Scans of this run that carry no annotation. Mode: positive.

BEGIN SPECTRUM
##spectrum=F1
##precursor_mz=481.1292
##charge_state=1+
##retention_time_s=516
- 79.055[2681]
- 105.070[2542]
- 119.086[2954]
- 121.101[2729]
- 133.101[3218]
- 145.101[2668]
- 159.117[2751]
- 479.187[2556]
- 479.227[3606]
- 481.127[10000]
END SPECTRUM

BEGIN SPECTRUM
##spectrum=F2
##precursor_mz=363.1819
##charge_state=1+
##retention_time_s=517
- 229.123[2498]
- 243.138[2861]
- 285.149[3208]
- 303.159[3184]
- 329.174[2544]
- 331.154[2595]
- 345.170[3315]
- 361.162[4185]
- 361.200[3896]
- 363.178[10000]
END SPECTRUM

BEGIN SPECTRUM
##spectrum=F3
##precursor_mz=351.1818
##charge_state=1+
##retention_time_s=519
- 107.086[2729]
- 119.086[2783]
- 145.101[2925]
- 171.117[2881]
- 259.133[2866]
- 273.148[3206]
- 319.153[3054]
- 333.169[3997]
- 349.199[3823]
- 351.177[10000]
END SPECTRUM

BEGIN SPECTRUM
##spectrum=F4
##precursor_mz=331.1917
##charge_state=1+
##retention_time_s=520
- 109.102[2032]
- 159.080[1868]
- 235.169[2152]
- 263.164[2859]
- 271.133[2352]
- 271.169[1840]
- 281.174[1967]
- 313.179[2522]
- 329.174[2323]
- 331.189[10000]
END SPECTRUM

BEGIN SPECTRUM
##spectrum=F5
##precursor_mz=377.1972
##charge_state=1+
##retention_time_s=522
- 243.138[2189]
- 299.164[5059]
- 317.137[2441]
- 317.173[2573]
- 327.160[2690]
- 345.169[3623]
- 359.185[3044]
- 375.177[3291]
- 375.216[2203]
- 377.195[10000]
END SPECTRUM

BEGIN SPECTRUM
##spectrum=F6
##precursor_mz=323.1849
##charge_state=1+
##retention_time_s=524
- 203.107[754]
- 217.123[629]
- 231.102[613]
- 233.154[849]
- 263.128[617]
- 286.274[827]
- 291.159[620]
- 305.174[745]
- 321.169[932]
- 323.183[10000]
END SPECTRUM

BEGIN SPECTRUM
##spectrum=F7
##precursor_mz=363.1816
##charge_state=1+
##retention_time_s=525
- 199.112[2245]
- 243.138[2428]
- 271.133[2328]
- 285.149[2751]
- 303.159[2333]
- 331.154[2874]
- 345.169[2622]
- 361.162[2568]
- 361.200[4377]
- 363.178[10000]
END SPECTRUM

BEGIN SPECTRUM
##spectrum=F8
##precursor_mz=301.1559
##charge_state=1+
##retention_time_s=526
- 95.086[6738]
- 133.101[6509]
- 159.117[5762]
- 199.112[5430]
- 243.102[6147]
- 243.138[10000]
- 245.118[6128]
- 257.154[6426]
- 261.149[7329]
- 285.149[7842]
END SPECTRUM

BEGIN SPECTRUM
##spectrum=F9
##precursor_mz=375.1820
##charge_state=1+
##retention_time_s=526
- 255.138[1622]
- 283.133[1705]
- 297.149[2040]
- 299.164[1729]
- 315.159[2737]
- 343.154[2234]
- 344.185[1653]
- 357.169[2161]
- 373.200[2365]
- 375.179[10000]
END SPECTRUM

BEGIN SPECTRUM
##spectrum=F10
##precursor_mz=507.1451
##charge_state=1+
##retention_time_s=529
- 81.070[5913]
- 89.042[5757]
- 91.055[5054]
- 93.070[7207]
- 95.086[5518]
- 105.070[5166]
- 119.086[6543]
- 131.086[5029]
- 505.241[7651]
- 507.142[10000]
END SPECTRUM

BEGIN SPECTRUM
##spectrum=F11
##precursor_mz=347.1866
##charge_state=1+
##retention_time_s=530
- 91.055[3997]
- 241.236[3335]
- 242.239[4658]
- 269.154[2467]
- 287.128[2299]
- 287.164[2715]
- 315.159[3052]
- 329.175[3059]
- 345.169[3020]
- 347.184[10000]
END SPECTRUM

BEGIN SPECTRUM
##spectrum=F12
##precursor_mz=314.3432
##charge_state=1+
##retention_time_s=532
- 95.086[580]
- 107.086[450]
- 237.127[456]
- 239.107[471]
- 241.122[491]
- 253.122[544]
- 255.138[844]
- 263.164[844]
- 297.185[488]
- 314.342[10000]
END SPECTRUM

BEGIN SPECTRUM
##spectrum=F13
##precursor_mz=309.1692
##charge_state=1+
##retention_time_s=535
- 119.086[341]
- 123.081[352]
- 159.117[366]
- 201.127[357]
- 247.133[618]
- 277.143[357]
- 279.159[699]
- 307.169[317]
- 307.189[393]
- 309.167[10000]
END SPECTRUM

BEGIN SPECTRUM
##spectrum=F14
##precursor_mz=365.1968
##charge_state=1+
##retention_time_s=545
- 107.086[1667]
- 119.086[1777]
- 123.081[1678]
- 173.096[1677]
- 287.164[1926]
- 333.169[1919]
- 347.183[1918]
- 363.176[2423]
- 363.215[1831]
- 365.194[10000]
END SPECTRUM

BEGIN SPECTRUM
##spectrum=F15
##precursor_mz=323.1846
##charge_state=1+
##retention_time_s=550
- 59.050[1301]
- 107.086[750]
- 119.086[732]
- 121.101[734]
- 133.101[752]
- 245.154[786]
- 286.274[925]
- 291.159[852]
- 321.169[753]
- 323.183[10000]
END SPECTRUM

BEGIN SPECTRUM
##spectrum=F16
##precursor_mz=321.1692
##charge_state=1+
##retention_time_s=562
- 95.086[489]
- 107.086[488]
- 119.086[443]
- 129.091[487]
- 133.101[453]
- 159.117[437]
- 261.148[544]
- 303.194[559]
- 319.189[570]
- 321.167[10000]
END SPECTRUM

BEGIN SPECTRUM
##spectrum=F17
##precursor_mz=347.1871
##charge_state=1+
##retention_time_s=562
- 95.086[2505]
- 107.086[2676]
- 121.101[3103]
- 129.019[3621]
- 287.164[4001]
- 315.160[3149]
- 329.175[2944]
- 345.168[2756]
- 345.205[3394]
- 347.184[10000]
END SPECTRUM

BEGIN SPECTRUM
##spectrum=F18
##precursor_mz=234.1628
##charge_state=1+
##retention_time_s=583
- 83.086[2644]
- 107.086[2389]
- 121.101[2224]
- 133.101[2243]
- 159.117[2468]
- 161.133[2243]
- 163.148[2667]
- 173.133[2604]
- 198.185[2131]
- 234.162[10000]
END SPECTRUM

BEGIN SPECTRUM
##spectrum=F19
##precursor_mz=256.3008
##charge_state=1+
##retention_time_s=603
- 81.070[381]
- 95.086[428]
- 169.101[413]
- 171.117[412]
- 183.117[485]
- 195.117[612]
- 197.096[467]
- 197.133[776]
- 211.148[536]
- 256.300[10000]
END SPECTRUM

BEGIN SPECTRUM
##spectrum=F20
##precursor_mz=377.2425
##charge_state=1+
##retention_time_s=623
- 81.071[7549]
- 93.070[6919]
- 95.086[9321]
- 107.086[7231]
- 109.102[9468]
- 121.102[7397]
- 123.081[6631]
- 133.101[8228]
- 291.229[6431]
- 361.236[10000]
END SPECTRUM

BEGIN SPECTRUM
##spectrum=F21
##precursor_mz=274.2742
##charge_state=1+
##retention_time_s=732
- 272.322[10000]
- 274.274[1042]
END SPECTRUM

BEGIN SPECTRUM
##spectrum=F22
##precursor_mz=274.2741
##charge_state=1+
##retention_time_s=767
- 272.322[10000]
- 274.274[1229]
END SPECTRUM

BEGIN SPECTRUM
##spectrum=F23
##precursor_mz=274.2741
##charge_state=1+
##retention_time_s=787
- 272.322[10000]
- 274.274[1008]
END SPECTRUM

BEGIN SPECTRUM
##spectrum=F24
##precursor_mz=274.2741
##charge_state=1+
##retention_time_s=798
- 272.322[10000]
- 274.274[1021]
END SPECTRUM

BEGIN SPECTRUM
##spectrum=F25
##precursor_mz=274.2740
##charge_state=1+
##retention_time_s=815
- 272.322[10000]
- 274.274[1060]
END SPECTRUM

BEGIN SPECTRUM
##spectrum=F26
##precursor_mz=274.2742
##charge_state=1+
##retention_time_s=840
- 272.322[10000]
- 274.274[1066]
END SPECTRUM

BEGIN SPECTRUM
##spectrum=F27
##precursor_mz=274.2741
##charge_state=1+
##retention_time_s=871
- 272.322[10000]
- 274.274[1260]
END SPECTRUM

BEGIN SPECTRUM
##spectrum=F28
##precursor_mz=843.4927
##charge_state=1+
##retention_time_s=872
- 226.952[654]
- 232.897[440]
- 305.209[4534]
- 306.212[626]
- 313.274[864]
- 353.266[585]
- 361.235[629]
- 379.246[1747]
- 617.474[10000]
- 618.478[3203]
END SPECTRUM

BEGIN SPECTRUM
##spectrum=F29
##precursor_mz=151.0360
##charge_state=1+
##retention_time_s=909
- 82.014[472]
- 100.025[1121]
- 105.004[430]
- 110.009[1007]
- 121.029[1348]
- 128.019[3589]
- 149.023[10000]
END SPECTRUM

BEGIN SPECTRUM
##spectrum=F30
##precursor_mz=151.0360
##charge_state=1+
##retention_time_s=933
- 100.025[845]
- 110.009[570]
- 121.029[1320]
- 128.020[2595]
- 149.024[10000]
END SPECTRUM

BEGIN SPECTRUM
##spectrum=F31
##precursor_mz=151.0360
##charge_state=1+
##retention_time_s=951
- 100.025[698]
- 110.009[462]
- 121.029[1334]
- 128.019[2264]
- 149.023[10000]
END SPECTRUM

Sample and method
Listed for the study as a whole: Synechococcus, environmental samples
Instrument: Q Exactive HF-X
Preparation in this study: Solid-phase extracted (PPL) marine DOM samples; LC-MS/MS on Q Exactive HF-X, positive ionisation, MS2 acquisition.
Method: positive mode, MS2, Q Exactive HF-X
Project: DOM Interlab-LCMS 2021 - lab 18
